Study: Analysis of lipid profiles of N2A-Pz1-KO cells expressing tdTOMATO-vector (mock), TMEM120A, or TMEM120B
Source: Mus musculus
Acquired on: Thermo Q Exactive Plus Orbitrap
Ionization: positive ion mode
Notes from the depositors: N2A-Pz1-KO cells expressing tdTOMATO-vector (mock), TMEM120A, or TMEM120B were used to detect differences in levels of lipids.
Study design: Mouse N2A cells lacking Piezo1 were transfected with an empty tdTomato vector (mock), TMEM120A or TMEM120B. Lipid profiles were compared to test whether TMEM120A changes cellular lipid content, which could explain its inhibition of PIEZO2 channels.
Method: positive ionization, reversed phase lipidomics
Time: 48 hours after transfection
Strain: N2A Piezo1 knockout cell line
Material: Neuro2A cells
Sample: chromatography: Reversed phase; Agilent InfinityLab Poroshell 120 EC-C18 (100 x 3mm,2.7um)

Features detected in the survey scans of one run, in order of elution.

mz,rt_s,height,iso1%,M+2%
559.5537,882,3.3e5,-,-
795.6886,882,2.8e5,-,-
601.5164,882,2.2e5,-,-
835.6821,882,2.0e5,-,-
576.5347,883,1.7e6,43,-
596.5610,883,1.5e6,-,-
841.7149,883,9.9e5,-,-
553.4589,883,7.6e5,33,-
893.6814,883,6.4e5,-,-
1014.8090,883,6.1e5,62,-
507.5328,883,4.6e5,-,-
531.4771,883,3.7e5,-,-
618.5815,883,2.9e5,-,-
962.7773,883,2.6e5,-,-
986.5920,883,2.3e5,-,-
626.5714,884,1.8e6,55,-
646.5766,884,1.7e6,49,-
822.6730,884,1.6e6,-,-
475.4143,884,1.3e6,35,-
866.6604,884,1.3e6,53,-
604.6022,884,1.2e6,-,-
1390.9738,884,5.9e5,86,-
644.5952,884,3.7e5,-,-
744.7072,884,3.6e5,-,-
651.5747,884,2.8e5,-,-
639.5909,885,1.8e6,-,-
644.5817,885,8.3e5,48,-
790.6686,885,6.9e5,52,-
853.6860,885,4.8e5,-,-
419.3515,885,4.2e5,-,-
360.1801,885,3.6e5,-,-
758.7227,885,3.0e5,-,-
562.5190,885,2.7e5,-,-
1400.9654,885,2.5e5,-,-
642.6035,886,8.8e5,-,-
980.2774,886,6.4e5,90,65
602.5718,886,5.1e5,-,-
709.7174,886,4.0e5,50,-
594.5089,886,2.8e5,-,-
610.6600,886,2.6e5,-,-
1416.9899,886,6.0e5,100,-
714.6237,886,5.2e5,-,-
918.6941,886,4.5e5,77,-
584.5608,886,4.5e5,-,-
522.5607,886,2.9e5,-,-
676.5866,886,2.9e5,-,-
768.6299,886,2.5e5,-,-
844.7205,886,2.3e5,-,-
670.6339,886,2.3e5,-,-
304.2479,886,2.2e5,-,-
892.6780,887,9.9e5,-,-
823.6769,887,8.2e5,30,-
684.6495,887,7.6e5,48,-
657.6024,887,6.3e5,37,-
698.6655,887,6.2e5,43,-
629.5501,887,5.3e5,-,-
854.6993,887,5.0e5,58,-
563.5871,887,3.5e5,-,-
623.5802,887,3.3e5,-,-
532.5452,887,2.8e5,-,-
894.6931,888,1.5e6,-,-
597.5452,888,1.2e6,46,-
749.7487,888,7.9e5,65,-
759.6532,888,6.7e5,-,-
605.6054,888,5.3e5,-,-
1392.9866,888,4.4e5,85,-
744.6345,888,4.1e5,-,-
670.5975,888,4.1e5,-,-
723.7333,888,3.7e5,64,-
833.6475,888,3.5e5,-,-
288.2893,888,3.3e5,-,-
833.6819,888,2.9e5,-,-
686.6289,888,1.9e5,-,-
652.5869,889,1.6e6,42,-
828.6479,889,1.5e6,-,-
735.7331,889,1.1e6,47,-
669.5426,889,9.2e5,44,-
816.6845,889,8.1e5,63,-
670.6104,889,7.0e5,57,-
829.7143,889,5.3e5,-,-
832.6443,889,3.7e5,-,-
1444.0087,889,3.7e5,-,-
636.5922,889,3.6e5,-,-
1009.8526,889,3.4e5,-,-
715.6272,889,2.7e5,-,-
658.5777,889,2.1e5,-,-
600.5926,890,1.7e6,-,-
668.6194,890,1.5e6,-,-
628.5504,890,8.7e5,-,-
710.6651,890,6.7e5,53,-
642.6385,890,6.6e5,52,-
705.5998,890,4.8e5,52,-
948.7255,890,4.6e5,-,-
1055.2967,890,4.3e5,71,59
1054.2963,890,3.8e5,-,-
848.6904,890,3.6e5,-,-
589.5018,890,3.3e5,-,-
1375.9614,890,2.5e5,-,-
614.6062,890,2.5e5,-,-
1071.5836,890,1.9e5,-,-
700.6445,891,1.7e6,49,-
758.6501,891,1.1e6,-,-
314.2767,891,9.2e5,-,-
643.5947,891,7.2e5,-,-
622.5772,891,6.8e5,-,-
432.3316,891,5.3e5,-,-
447.3466,891,3.8e5,-,-
785.6692,891,3.0e5,-,-
702.6241,891,3.0e5,-,-
655.5864,891,2.9e5,-,-
564.9886,891,2.5e5,-,-
1469.0203,891,2.3e5,-,-
853.6504,891,1.3e6,-,-
342.3081,891,7.7e5,-,-
1401.9787,891,7.3e5,75,-
367.3204,891,4.2e5,-,-
878.6635,891,4.2e5,-,-
506.4204,891,3.2e5,-,-
1399.9622,891,3.0e5,-,-
1200.0699,891,2.6e5,-,-
669.6581,891,2.5e5,-,-
610.5761,891,2.4e5,-,-
1058.6785,891,2.3e5,-,-
897.6317,892,1.3e6,45,-
623.5606,892,1.0e6,55,-
1014.6521,892,8.6e5,50,-
588.4983,892,7.1e5,-,-
829.6514,892,6.9e5,-,-
678.6022,892,4.2e5,-,-
1004.7877,892,2.8e5,-,-
654.6389,892,2.2e5,-,-
646.5459,893,1.1e6,-,-
762.6378,893,1.0e6,42,-
1097.6191,893,9.1e5,50,-
460.3629,893,8.0e5,33,-
914.6582,893,6.0e5,47,-
1019.6074,893,5.7e5,-,-
1042.6832,893,5.4e5,62,-
724.6810,893,5.0e5,-,-
832.6754,893,4.9e5,-,-
1443.0052,893,4.4e5,-,-
1098.7461,893,3.8e5,73,-
596.5974,893,2.8e5,-,-
630.5534,893,2.5e5,-,-
637.6966,894,1.8e6,-,-
1419.0048,894,1.7e6,90,-
1013.6203,894,1.6e6,53,17
1445.0207,894,1.5e6,-,-
672.5920,894,1.3e6,47,-
628.5873,894,9.3e5,-,-
679.4301,894,6.6e5,51,-
668.6545,894,6.1e5,-,-
1084.7302,894,3.7e5,81,-
1030.6467,894,3.0e5,-,-
878.3243,894,2.4e5,-,-
623.6809,895,1.4e6,39,-
1016.8248,895,1.1e6,75,-
551.5872,895,7.2e5,40,-
1042.8403,895,3.8e5,-,-
1423.9598,895,3.5e5,-,-
695.6372,895,3.3e5,-,-
662.6442,895,2.8e5,-,-
1449.9761,895,2.7e5,-,-
858.6939,895,1.6e6,61,21
770.6499,895,6.0e5,59,-
833.7086,895,3.8e5,-,-
1425.9739,895,2.8e5,-,-
239.1274,895,1.8e5,-,-
896.7101,896,1.7e6,60,-
648.5924,896,1.5e6,52,-
1446.0242,896,1.2e6,-,-
671.5579,896,8.5e5,44,-
569.5501,896,6.5e5,-,-
632.5694,896,5.5e5,-,-
618.6176,896,4.3e5,-,-
638.7016,896,4.3e5,-,-
1120.1299,896,4.1e5,94,-
1129.3156,896,3.6e5,91,-
581.6341,896,3.5e5,-,-
800.6878,896,3.5e5,-,-
621.9734,896,3.4e5,-,-
976.7567,896,2.6e5,-,-
1215.1759,896,2.5e5,-,-
810.6810,896,2.2e5,-,-
856.7148,897,1.8e6,-,-
640.5517,897,8.8e5,37,-
1427.9940,897,6.1e5,83,-
854.6608,897,5.5e5,48,-
1146.1452,897,4.3e5,95,-
1188.1562,897,3.9e5,93,-
885.7126,897,3.7e5,-,-
921.7135,897,3.6e5,-,-
860.6760,897,2.9e5,-,-
1450.9796,897,2.2e5,-,-
843.7304,898,6.5e5,-,-
1471.0365,898,6.2e5,-,-
589.5551,898,4.1e5,-,-
814.6677,898,4.1e5,-,-
1101.1712,898,3.8e5,86,-
629.5906,898,3.7e5,-,-
1404.9951,898,3.0e5,-,-
268.2995,898,2.4e5,-,-
1130.1980,899,1.6e6,75,33
587.5849,899,1.2e6,49,-
654.6027,899,1.2e6,45,-
534.5607,899,1.0e6,39,-
610.6602,899,1.0e6,52,-
1128.3150,899,3.9e5,-,-
818.6993,899,3.0e5,-,-
692.6185,899,1.2e6,61,-
857.7181,899,9.6e5,-,-
920.7104,899,6.1e5,-,-
884.7095,899,6.1e5,-,-
1215.2396,899,5.6e5,86,47
595.5657,899,4.1e5,-,-
906.7517,899,3.7e5,-,-
565.5798,899,3.1e5,-,-
551.5394,899,2.6e5,-,-
565.5841,899,2.5e5,-,-
649.5763,899,2.5e5,-,-
1395.0016,899,2.1e5,-,-
1421.0159,900,9.0e5,73,-
895.6963,900,8.1e5,-,-
586.5764,900,7.8e5,-,-
672.6262,900,7.6e5,44,-
623.6559,900,4.7e5,-,-
844.7325,900,3.3e5,-,-
932.7670,900,2.5e5,-,-
1455.0115,900,2.2e5,-,-
560.5764,901,1.5e6,43,-
702.6602,901,1.5e6,52,-
737.7488,901,9.6e5,52,-
613.5762,901,8.0e5,-,-
1472.0399,901,5.6e5,-,-
1203.3347,901,4.9e5,103,67
680.6180,901,4.6e5,-,-
1178.1719,901,4.5e5,86,-
282.2788,901,4.2e5,-,-
707.6155,901,3.6e5,-,-
880.6777,901,3.4e5,-,-
634.6509,901,2.9e5,-,-
762.5900,901,2.3e5,-,-
695.7015,901,2.3e5,-,-
676.6595,902,6.3e5,48,-
1431.0123,902,6.2e5,-,-
700.6806,902,6.0e5,-,-
659.6376,902,5.5e5,-,-
1403.9895,902,4.4e5,-,-
1044.8559,902,4.1e5,67,-
1202.3340,902,3.8e5,-,-
856.6786,902,3.6e5,55,-
1071.5832,902,3.0e5,-,-
796.6654,902,3.0e5,-,-
601.5182,902,3.0e5,-,-
635.5581,903,1.1e6,-,-
786.6814,903,1.1e6,46,-
751.7644,903,1.0e6,52,-
1473.0511,903,9.6e5,-,-
612.5920,903,6.8e5,39,-
712.6808,903,3.6e5,-,-
1451.9905,903,3.3e5,96,-
727.6998,903,2.5e5,-,-
941.8036,903,2.1e5,-,-
674.6077,904,9.0e5,53,-
728.6761,904,5.1e5,47,-
688.6231,904,4.0e5,-,-
609.4849,904,3.2e5,-,-
1433.0229,904,2.9e5,-,-
558.5090,904,2.3e5,-,-
1449.0457,904,8.3e5,-,-
647.5582,904,7.1e5,45,-
657.5852,904,6.4e5,-,-
586.5914,904,5.5e5,-,-
1148.1614,904,5.2e5,87,-
714.6967,904,4.4e5,51,-
772.6660,904,3.9e5,70,-
726.6602,904,3.2e5,-,-
388.3417,904,2.2e5,-,-
1206.3316,904,2.2e5,-,-
239.1275,904,1.9e5,-,-
593.9417,905,1.7e6,-,-
648.6075,905,1.7e6,51,36
540.4774,905,9.9e5,46,-
1474.0552,905,7.4e5,-,-
726.6963,905,4.6e5,-,-
542.5141,905,4.1e5,-,-
683.6373,905,4.1e5,-,-
625.5767,905,3.1e5,-,-
603.6020,905,3.0e5,-,-
701.6842,905,2.8e5,-,-
967.8194,905,2.5e5,-,-
665.6633,905,2.2e5,-,-
651.5919,905,2.2e5,-,-
332.1489,905,2.0e5,-,-
670.6702,906,5.6e5,57,-
1280.3510,906,3.3e5,-,-
661.5734,906,3.3e5,-,-
1454.0063,906,3.1e5,-,-
656.5816,907,1.4e6,-,-
1276.3529,907,5.8e5,119,-
551.5508,907,3.2e5,-,-
844.7139,907,3.0e5,-,-
226.1799,907,2.9e5,-,-
817.6870,907,2.6e5,-,-
697.6892,907,2.3e5,-,-
1430.0085,908,6.9e5,-,-
673.5736,908,5.2e5,49,-
1423.0338,908,5.0e5,94,-
860.7101,908,4.6e5,55,-
236.1126,908,4.2e5,-,-
568.5297,908,4.1e5,-,-
1456.0241,908,3.2e5,93,-
1406.0078,908,3.0e5,76,-
730.6553,908,2.8e5,-,-
251.1850,908,2.0e5,-,-
699.5900,908,1.9e5,-,-
681.7419,908,1.2e6,-,-
682.6339,908,8.6e5,-,-
1278.3525,908,6.6e5,84,-
834.7215,908,5.2e5,-,-
664.6596,908,4.1e5,-,-
682.5973,908,3.8e5,48,-
676.6241,908,3.5e5,-,-
652.6607,908,3.0e5,-,-
684.6861,908,2.6e5,-,-
1459.0408,908,2.5e5,-,-
638.6076,908,2.0e5,-,-
591.5706,909,1.8e6,43,-
631.5635,909,1.2e6,-,-
644.6193,909,6.0e5,50,-
620.5761,909,5.8e5,55,-
696.6858,909,4.6e5,-,-
1432.0189,909,3.8e5,-,-
650.6231,909,3.5e5,51,-
228.1956,909,2.2e5,-,-
886.7254,910,9.3e5,69,-
838.7126,910,3.4e5,61,-
798.6812,911,1.4e6,-,-
1475.0648,911,7.5e5,67,35
618.5452,911,6.2e5,35,-
924.7413,911,5.9e5,61,-
1450.0527,911,5.3e5,-,-
594.5453,911,3.2e5,-,-
740.7123,911,3.1e5,-,-
420.3185,911,3.1e5,-,-
544.5088,911,3.1e5,-,-
803.6357,911,2.9e5,-,-
682.7452,911,2.9e5,-,-
304.2479,911,2.3e5,-,-
665.7278,911,2.1e5,-,-
652.6235,912,1.9e6,44,-
1350.3721,912,6.5e5,131,-
1099.6148,912,5.5e5,58,-
593.6340,912,5.0e5,39,-
597.5815,912,4.1e5,-,-
644.5610,912,3.3e5,-,-
1458.0381,912,2.6e5,-,-
912.7414,912,2.5e5,-,-
668.5819,913,1.5e6,46,-
564.6076,913,6.3e5,-,-
562.5920,913,3.5e5,-,-
720.6496,913,3.5e5,63,-
1425.0432,913,2.0e5,-,-
721.7535,913,2.0e5,-,-
614.6077,914,6.9e5,44,-
799.6845,914,6.5e5,-,-
678.6754,914,6.0e5,50,-
589.6113,914,3.9e5,-,-
744.6708,914,3.4e5,-,-
1010.7651,914,2.9e5,64,-
694.7543,914,2.5e5,-,-
710.7017,914,2.2e5,-,-
1004.7883,914,2.0e5,-,-
1355.3687,914,2.9e5,-,-
884.7458,914,2.4e5,-,-
756.6711,914,2.2e5,-,-
579.5713,914,1.9e5,-,-
707.7376,914,1.8e5,-,-
824.6969,915,1.3e6,49,-
744.5919,915,1.2e6,56,-
640.6233,915,4.3e5,52,-
894.7759,915,2.5e5,-,-
624.6287,915,2.4e5,-,-
572.5247,915,2.3e5,-,-
770.6862,915,2.1e5,-,-
727.5652,915,1.9e5,-,-
1425.3912,916,8.3e5,116,97
850.7125,916,4.6e5,61,-
756.7075,916,2.6e5,-,-
908.7909,916,2.3e5,-,-
1451.0614,916,2.3e5,-,-
844.7531,916,2.2e5,-,-
217.1063,916,2.1e5,-,-
708.6496,916,2.0e5,-,-
565.9105,917,1.7e6,-,-
686.6661,917,1.3e6,-,-
728.7122,917,1.2e6,62,17
588.6076,917,9.3e5,-,-
635.5973,917,8.1e5,49,-
922.7245,917,5.7e5,76,-
